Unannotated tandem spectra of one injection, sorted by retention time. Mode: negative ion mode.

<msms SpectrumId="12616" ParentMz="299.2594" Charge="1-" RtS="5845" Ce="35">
<mz>281.245 263.170 255.253 199.098 283.125 263.954 225.261 280.298 282.194</mz>
<ab>1.00 0.25 0.19 0.15 0.15 0.12 0.08 0.06 0.06</ab>
</msms>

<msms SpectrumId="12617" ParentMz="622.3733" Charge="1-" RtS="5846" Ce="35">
<mz>187.142 366.232 452.429 230.109 579.189 453.501 587.236 255.263 367.336 605.025 605.666 384.133 549.222 323.306 325.226 577.075 475.334 419.354 256.187 196.215 565.872 580.290</mz>
<ab>1.00 0.97 0.65 0.48 0.44 0.19 0.19 0.17 0.14 0.14 0.12 0.12 0.12 0.11 0.10 0.10 0.08 0.08 0.08 0.07 0.06 0.05</ab>
</msms>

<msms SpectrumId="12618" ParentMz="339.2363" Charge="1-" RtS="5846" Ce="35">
<mz>321.302 183.062 323.067 271.194 295.174 184.074</mz>
<ab>1.00 0.25 0.10 0.07 0.06 0.04</ab>
</msms>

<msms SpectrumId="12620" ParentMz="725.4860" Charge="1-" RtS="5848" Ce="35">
<mz>679.297 293.351 367.302 707.526</mz>
<ab>1.00 0.36 0.15 0.09</ab>
</msms>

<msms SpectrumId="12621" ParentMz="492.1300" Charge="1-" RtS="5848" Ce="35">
<mz>456.315 454.241 455.364</mz>
<ab>1.00 0.60 0.22</ab>
</msms>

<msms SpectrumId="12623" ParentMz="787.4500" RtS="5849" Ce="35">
<mz>456.247 457.306 455.388 454.146 750.605 751.598 749.541 748.659</mz>
<ab>1.00 0.34 0.16 0.10 0.09 0.08 0.07 0.05</ab>
</msms>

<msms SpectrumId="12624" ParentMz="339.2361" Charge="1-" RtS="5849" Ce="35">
<mz>321.246 183.003 322.115 323.388 295.258 183.966 197.154 303.198</mz>
<ab>1.00 0.32 0.09 0.09 0.08 0.07 0.06 0.05</ab>
</msms>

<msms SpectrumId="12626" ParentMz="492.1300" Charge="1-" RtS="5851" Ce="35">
<mz>456.225 454.206 455.379</mz>
<ab>1.00 0.48 0.23</ab>
</msms>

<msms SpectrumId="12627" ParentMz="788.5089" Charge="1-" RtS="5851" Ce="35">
<mz>279.280 457.250 329.374 456.337 458.289 526.421 750.501 508.383 749.546 751.547 701.606</mz>
<ab>1.00 0.44 0.44 0.42 0.37 0.26 0.11 0.07 0.06 0.05 0.04</ab>
</msms>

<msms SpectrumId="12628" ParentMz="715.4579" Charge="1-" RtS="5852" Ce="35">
<mz>679.419 699.042 293.192 697.723 671.634 668.532 519.090 662.487 699.798 670.771 605.451 457.187 696.382 680.676 657.872 281.342 447.454 465.552 503.397 619.315 466.518 357.335</mz>
<ab>1.00 0.92 0.74 0.40 0.40 0.39 0.30 0.28 0.27 0.22 0.22 0.21 0.21 0.20 0.17 0.15 0.15 0.14 0.14 0.13 0.12 0.12</ab>
</msms>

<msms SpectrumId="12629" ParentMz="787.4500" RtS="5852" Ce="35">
<mz>456.275 457.334 455.333 750.563 454.223 748.424 751.536 749.591</mz>
<ab>1.00 0.24 0.11 0.11 0.09 0.07 0.06 0.04</ab>
</msms>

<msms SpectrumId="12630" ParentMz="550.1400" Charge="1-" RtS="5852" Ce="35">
<mz>454.244 219.922 514.384 201.781 505.274 531.225 495.548 481.773 493.226 512.209 491.523 503.216 384.221</mz>
<ab>1.00 0.71 0.28 0.25 0.13 0.11 0.09 0.07 0.06 0.05 0.05 0.05 0.04</ab>
</msms>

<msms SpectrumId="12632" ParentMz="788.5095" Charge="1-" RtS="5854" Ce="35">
<mz>279.340 329.290 456.245 458.145 526.418 457.232 508.299 752.492 750.587 751.503</mz>
<ab>1.00 0.58 0.35 0.27 0.26 0.24 0.09 0.06 0.06 0.06</ab>
</msms>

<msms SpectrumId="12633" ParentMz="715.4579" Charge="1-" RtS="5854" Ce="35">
<mz>679.136 671.568 605.103 697.413 677.497 367.218 681.258 640.288 493.137 516.516 253.151 421.326 700.135 613.487 668.868 651.176 635.609 654.352 341.313 670.751 468.095 499.306</mz>
<ab>1.00 0.85 0.52 0.48 0.42 0.36 0.33 0.32 0.31 0.27 0.25 0.24 0.23 0.21 0.21 0.20 0.17 0.17 0.16 0.16 0.15 0.15</ab>
</msms>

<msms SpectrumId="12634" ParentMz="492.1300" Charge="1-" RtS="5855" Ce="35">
<mz>456.326 454.211 455.292</mz>
<ab>1.00 0.45 0.35</ab>
</msms>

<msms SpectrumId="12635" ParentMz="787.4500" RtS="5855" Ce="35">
<mz>456.235 457.239 455.225 750.610 454.199 748.545 327.385</mz>
<ab>1.00 0.23 0.14 0.14 0.08 0.05 0.04</ab>
</msms>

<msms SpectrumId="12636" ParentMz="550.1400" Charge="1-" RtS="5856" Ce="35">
<mz>454.260 219.854 514.177 531.469 201.840 495.511 505.364 532.359 503.242 403.209 520.724 488.955 487.580 511.579 179.039 504.151</mz>
<ab>1.00 0.77 0.40 0.23 0.22 0.12 0.12 0.08 0.07 0.05 0.05 0.05 0.05 0.05 0.05 0.04</ab>
</msms>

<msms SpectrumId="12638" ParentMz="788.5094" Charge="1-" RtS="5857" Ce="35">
<mz>279.250 329.399 458.285 526.439 457.356 456.267 750.422 508.441 701.572</mz>
<ab>1.00 0.36 0.23 0.21 0.15 0.14 0.08 0.08 0.04</ab>
</msms>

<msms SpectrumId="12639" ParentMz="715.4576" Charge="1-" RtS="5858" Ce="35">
<mz>679.456 293.198 671.676 646.296 700.719 661.229 572.679 661.832 252.873 413.783 495.161 593.607 421.979 417.247 461.682 447.458 555.260 287.099 285.094 514.522 640.781 605.373</mz>
<ab>1.00 0.97 0.88 0.63 0.51 0.45 0.34 0.31 0.31 0.30 0.30 0.26 0.23 0.22 0.20 0.18 0.16 0.16 0.16 0.15 0.15 0.15</ab>
</msms>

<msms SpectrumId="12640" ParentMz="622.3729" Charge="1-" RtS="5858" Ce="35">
<mz>366.253 187.102 452.305 584.275 230.144 604.377 195.927 579.052 323.113 491.487 576.048 547.705 414.029 371.182 475.938 560.734 603.726 559.833 533.329 518.660 384.148 411.166</mz>
<ab>1.00 0.62 0.38 0.34 0.31 0.26 0.26 0.26 0.15 0.11 0.11 0.11 0.09 0.09 0.08 0.07 0.07 0.06 0.06 0.06 0.06 0.05</ab>
</msms>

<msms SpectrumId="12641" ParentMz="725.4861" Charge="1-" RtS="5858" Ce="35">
<mz>680.321 679.312 293.325 294.338 690.254 368.152 606.805 385.801</mz>
<ab>1.00 0.32 0.26 0.11 0.05 0.05 0.04 0.04</ab>
</msms>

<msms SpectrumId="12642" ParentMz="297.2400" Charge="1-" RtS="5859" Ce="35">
<mz>253.275 279.208 183.014 225.201 261.910</mz>
<ab>1.00 0.66 0.23 0.10 0.07</ab>
</msms>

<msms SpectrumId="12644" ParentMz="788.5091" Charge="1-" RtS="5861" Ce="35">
<mz>279.273 458.148 329.368 526.452 459.154 280.302 456.195 457.174 508.388 751.544 330.331</mz>
<ab>1.00 0.52 0.45 0.24 0.17 0.15 0.13 0.13 0.10 0.10 0.06</ab>
</msms>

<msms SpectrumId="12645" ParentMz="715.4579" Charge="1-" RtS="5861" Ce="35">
<mz>253.167 699.563 682.199 555.590 681.434 355.092 569.807 311.339 698.831 672.498 293.082 671.424 479.462 469.263 443.145 686.549 463.356 570.570 666.735 663.796 457.319 551.148</mz>
<ab>1.00 0.84 0.83 0.77 0.75 0.57 0.52 0.50 0.48 0.47 0.45 0.44 0.41 0.40 0.39 0.33 0.21 0.21 0.20 0.20 0.20 0.16</ab>
</msms>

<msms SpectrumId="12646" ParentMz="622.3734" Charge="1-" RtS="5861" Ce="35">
<mz>366.237 187.135 452.370 230.259 604.527 603.742 391.459 255.311 578.400 579.116 586.225 196.098 201.882 568.317 286.069 576.540</mz>
<ab>1.00 0.70 0.36 0.31 0.22 0.16 0.16 0.14 0.13 0.09 0.08 0.06 0.05 0.05 0.05 0.04</ab>
</msms>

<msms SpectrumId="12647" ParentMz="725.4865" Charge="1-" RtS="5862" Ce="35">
<mz>680.373 679.306 293.239 367.194 665.934 661.617 599.620 638.581 416.704 368.122 635.709</mz>
<ab>1.00 0.61 0.28 0.15 0.07 0.07 0.06 0.06 0.06 0.06 0.05</ab>
</msms>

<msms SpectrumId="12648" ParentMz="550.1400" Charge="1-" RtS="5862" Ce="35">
<mz>454.253 219.838 514.349 201.949 531.592 513.609 505.239 504.316 532.446 506.370 512.401 495.566</mz>
<ab>1.00 0.57 0.22 0.15 0.12 0.09 0.08 0.07 0.06 0.06 0.05 0.05</ab>
</msms>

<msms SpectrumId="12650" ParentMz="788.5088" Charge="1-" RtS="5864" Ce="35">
<mz>279.243 329.241 526.388 280.213 458.361 330.270 459.319 456.232 527.343 457.213 751.580</mz>
<ab>1.00 0.56 0.26 0.25 0.18 0.16 0.12 0.08 0.07 0.05 0.04</ab>
</msms>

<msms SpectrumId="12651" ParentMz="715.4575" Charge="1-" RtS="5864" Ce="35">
<mz>698.284 294.252 391.186 461.455 507.603 578.991 680.477 658.336 465.115 678.394 329.385 254.243 670.478 713.538 614.109 671.569 700.740 673.385 529.427 677.652 441.997 233.269</mz>
<ab>1.00 0.67 0.66 0.47 0.47 0.46 0.45 0.44 0.38 0.32 0.27 0.26 0.22 0.21 0.20 0.20 0.19 0.19 0.18 0.18 0.18 0.17</ab>
</msms>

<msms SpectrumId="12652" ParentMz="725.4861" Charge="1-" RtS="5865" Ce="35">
<mz>680.407 679.342 293.308 294.266 708.591 368.281 539.195 681.470 690.464 446.923 651.276 611.710 643.443 329.358</mz>
<ab>1.00 0.71 0.29 0.20 0.09 0.08 0.08 0.06 0.05 0.05 0.05 0.05 0.05 0.04</ab>
</msms>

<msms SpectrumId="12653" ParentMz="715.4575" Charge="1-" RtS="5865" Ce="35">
<mz>699.434 679.387 674.032 495.231 643.453 698.155 644.107 629.832 598.908 428.365 672.621 522.015 673.267 580.440 403.671 313.681 370.919 645.221 465.040 649.901 680.934 471.116</mz>
<ab>1.00 0.81 0.60 0.60 0.58 0.52 0.49 0.48 0.47 0.45 0.45 0.41 0.39 0.36 0.35 0.35 0.34 0.34 0.29 0.28 0.28 0.27</ab>
</msms>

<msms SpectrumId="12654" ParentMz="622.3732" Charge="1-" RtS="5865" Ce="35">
<mz>366.219 187.167 230.238 452.409 578.963 603.627 583.189 576.183 323.174 453.103 195.887 586.357 564.407 400.338 593.665 594.285 367.806 607.058 560.915 275.228 565.521 537.502</mz>
<ab>1.00 0.95 0.62 0.56 0.25 0.20 0.15 0.14 0.14 0.11 0.10 0.09 0.08 0.06 0.06 0.06 0.05 0.05 0.05 0.05 0.04 0.04</ab>
</msms>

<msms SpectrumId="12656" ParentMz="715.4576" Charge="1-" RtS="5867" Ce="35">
<mz>679.561 653.921 672.508 255.878 458.742 423.970 385.031 680.291 304.775 677.916 603.007 627.826 531.388 461.720 557.424 418.070 614.897 637.517 657.595 642.242 450.426 669.343</mz>
<ab>1.00 0.62 0.62 0.58 0.57 0.44 0.38 0.38 0.37 0.35 0.31 0.30 0.26 0.25 0.22 0.21 0.20 0.19 0.18 0.18 0.17 0.16</ab>
</msms>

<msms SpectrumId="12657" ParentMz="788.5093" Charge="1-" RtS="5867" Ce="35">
<mz>279.201 329.344 526.315 280.339 330.401 458.207 457.255 508.433 509.338 753.550</mz>
<ab>1.00 0.60 0.22 0.18 0.11 0.10 0.08 0.05 0.05 0.04</ab>
</msms>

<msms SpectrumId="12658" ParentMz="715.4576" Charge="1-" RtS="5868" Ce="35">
<mz>681.578 680.437 699.239 432.316 679.216 367.946 663.264 253.194 295.046 645.492 581.397 493.204 465.049 671.539 321.670 686.653 571.531 254.956 404.952 616.942 467.445 468.420</mz>
<ab>1.00 0.77 0.62 0.58 0.41 0.39 0.39 0.38 0.38 0.38 0.36 0.36 0.35 0.33 0.27 0.24 0.24 0.23 0.23 0.23 0.21 0.21</ab>
</msms>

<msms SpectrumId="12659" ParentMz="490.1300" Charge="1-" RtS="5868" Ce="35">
<mz>454.228</mz>
<ab>1.00</ab>
</msms>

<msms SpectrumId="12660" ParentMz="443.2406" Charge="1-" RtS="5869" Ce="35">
<mz>387.306 425.129 389.454 335.254 426.475 399.433 380.278 407.305 321.186 347.399 339.177 420.458 259.287 398.293 248.248 383.456 385.370 348.407 281.286 357.148 178.948 254.923</mz>
<ab>1.00 0.59 0.52 0.21 0.19 0.17 0.15 0.13 0.13 0.13 0.12 0.11 0.11 0.10 0.10 0.09 0.08 0.08 0.08 0.08 0.08 0.07</ab>
</msms>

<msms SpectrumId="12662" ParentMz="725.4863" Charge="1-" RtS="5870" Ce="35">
<mz>679.402 293.238 367.284 605.506</mz>
<ab>1.00 0.24 0.10 0.05</ab>
</msms>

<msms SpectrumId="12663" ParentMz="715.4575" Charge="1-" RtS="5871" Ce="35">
<mz>697.608 253.173 469.690 680.417 699.897 339.318 698.490 367.379 662.354 671.033 451.376 687.986 684.391 465.539 359.866 679.353 506.373 670.265 683.517 672.546 254.001 303.317</mz>
<ab>1.00 0.80 0.53 0.53 0.48 0.47 0.42 0.41 0.35 0.33 0.28 0.26 0.25 0.25 0.25 0.25 0.23 0.22 0.20 0.20 0.19 0.19</ab>
</msms>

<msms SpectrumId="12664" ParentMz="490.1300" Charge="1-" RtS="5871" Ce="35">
<mz>454.194</mz>
<ab>1.00</ab>
</msms>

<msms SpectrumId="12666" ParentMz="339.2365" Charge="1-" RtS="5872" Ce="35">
<mz>321.290 183.025 323.215 183.935 295.229 271.277 245.227 196.995 224.928</mz>
<ab>1.00 0.31 0.11 0.08 0.07 0.07 0.06 0.05 0.04</ab>
</msms>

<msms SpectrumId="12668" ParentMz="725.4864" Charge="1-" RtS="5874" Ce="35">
<mz>679.323 293.273 367.318 707.780 465.235</mz>
<ab>1.00 0.26 0.11 0.06 0.04</ab>
</msms>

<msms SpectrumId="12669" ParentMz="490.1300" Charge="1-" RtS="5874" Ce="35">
<mz>454.183</mz>
<ab>1.00</ab>
</msms>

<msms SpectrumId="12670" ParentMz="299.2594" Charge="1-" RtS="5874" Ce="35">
<mz>281.256 255.312 263.229 283.086 225.175 239.275 263.999 199.196 227.238 284.047 237.178 143.007</mz>
<ab>1.00 0.37 0.16 0.14 0.12 0.08 0.08 0.07 0.06 0.06 0.05 0.05</ab>
</msms>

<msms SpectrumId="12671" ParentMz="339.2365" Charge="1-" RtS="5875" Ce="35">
<mz>321.238 183.057 323.262 183.994 293.089</mz>
<ab>1.00 0.36 0.13 0.09 0.04</ab>
</msms>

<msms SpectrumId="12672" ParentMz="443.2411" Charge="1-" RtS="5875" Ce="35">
<mz>387.450 424.681 389.260 388.431 335.296 371.341 353.299 425.369 401.305 355.352 254.260 398.347 178.927 381.232 407.185 259.220 405.260 201.116 345.878 343.308 397.343</mz>
<ab>1.00 0.33 0.25 0.25 0.18 0.18 0.18 0.17 0.17 0.11 0.08 0.08 0.08 0.08 0.07 0.06 0.06 0.05 0.05 0.04 0.04</ab>
</msms>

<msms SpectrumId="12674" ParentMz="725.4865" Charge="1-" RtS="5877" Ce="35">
<mz>679.323 293.250 367.185</mz>
<ab>1.00 0.31 0.13</ab>
</msms>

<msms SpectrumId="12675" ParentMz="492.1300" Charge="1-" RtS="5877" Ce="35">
<mz>456.243 454.203 455.356 473.578</mz>
<ab>1.00 0.42 0.32 0.05</ab>
</msms>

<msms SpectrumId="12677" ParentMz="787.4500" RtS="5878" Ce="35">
<mz>456.236 457.300 455.421 750.598 751.556 454.151 749.455 748.611</mz>
<ab>1.00 0.34 0.19 0.11 0.10 0.09 0.07 0.04</ab>
</msms>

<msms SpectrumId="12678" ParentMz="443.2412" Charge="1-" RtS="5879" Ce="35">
<mz>387.382 353.366 424.998 407.298 399.446 389.336 388.262 369.246 233.161 293.178 391.383 397.336 345.340 405.419 280.009 259.151 331.381 408.129 184.910 337.181 327.326 398.425</mz>
<ab>1.00 0.70 0.63 0.56 0.45 0.29 0.24 0.22 0.20 0.15 0.15 0.14 0.13 0.11 0.11 0.11 0.10 0.10 0.10 0.10 0.09 0.08</ab>
</msms>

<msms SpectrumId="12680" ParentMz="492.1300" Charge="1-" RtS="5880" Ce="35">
<mz>456.240 454.233 455.242</mz>
<ab>1.00 0.44 0.30</ab>
</msms>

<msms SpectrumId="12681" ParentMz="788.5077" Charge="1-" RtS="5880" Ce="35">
<mz>457.312 456.267 458.343 279.305 329.342 750.608 526.441 749.596 455.418 751.589 752.622 441.231 442.382 508.411 742.485</mz>
<ab>1.00 0.89 0.83 0.42 0.32 0.15 0.12 0.11 0.10 0.09 0.07 0.06 0.05 0.04 0.04</ab>
</msms>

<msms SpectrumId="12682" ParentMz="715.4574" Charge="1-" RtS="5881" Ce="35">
<mz>697.557 696.560 669.703 679.310 668.938 579.907 461.327 443.122 558.972 459.228 467.515 646.909 460.140 457.312 391.084 462.002 465.747 661.361 397.945 380.386 587.985 455.281</mz>
<ab>1.00 0.85 0.84 0.69 0.57 0.50 0.39 0.38 0.38 0.37 0.36 0.31 0.29 0.29 0.28 0.27 0.27 0.27 0.22 0.18 0.18 0.18</ab>
</msms>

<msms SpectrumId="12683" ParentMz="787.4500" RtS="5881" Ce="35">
<mz>456.248 457.184 455.265 454.243 750.499 748.521 751.620 749.505</mz>
<ab>1.00 0.25 0.11 0.10 0.07 0.06 0.05 0.05</ab>
</msms>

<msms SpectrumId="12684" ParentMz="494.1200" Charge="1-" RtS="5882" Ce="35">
<mz>456.278 458.176 457.245 455.250 479.289 475.497</mz>
<ab>1.00 0.70 0.25 0.15 0.07 0.04</ab>
</msms>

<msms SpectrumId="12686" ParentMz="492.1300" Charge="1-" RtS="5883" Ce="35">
<mz>456.213 454.237 455.260</mz>
<ab>1.00 0.48 0.33</ab>
</msms>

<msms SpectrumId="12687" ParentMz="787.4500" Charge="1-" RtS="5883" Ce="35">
<mz>456.267 457.191 455.499 454.294 750.560 751.534 749.451 748.523</mz>
<ab>1.00 0.26 0.22 0.11 0.11 0.08 0.05 0.05</ab>
</msms>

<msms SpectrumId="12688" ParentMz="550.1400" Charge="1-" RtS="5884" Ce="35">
<mz>454.208 219.885 514.320 201.795 531.841 504.408</mz>
<ab>1.00 0.61 0.27 0.13 0.05 0.04</ab>
</msms>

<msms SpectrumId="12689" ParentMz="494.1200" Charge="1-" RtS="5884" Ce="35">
<mz>456.245 458.205 457.263 455.320 479.247</mz>
<ab>1.00 0.62 0.45 0.23 0.08</ab>
</msms>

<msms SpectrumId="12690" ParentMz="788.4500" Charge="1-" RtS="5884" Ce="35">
<mz>456.252 457.256 458.243 279.329 751.552 455.369 329.247 750.547 749.572 454.232 752.634</mz>
<ab>1.00 0.95 0.58 0.20 0.16 0.16 0.12 0.12 0.11 0.07 0.06</ab>
</msms>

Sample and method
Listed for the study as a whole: food metagenome, blank sample
MS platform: LTQ-FT (Thermo Fisher Scientific)
Run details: organism: food metagenome; food: Tofu
Study: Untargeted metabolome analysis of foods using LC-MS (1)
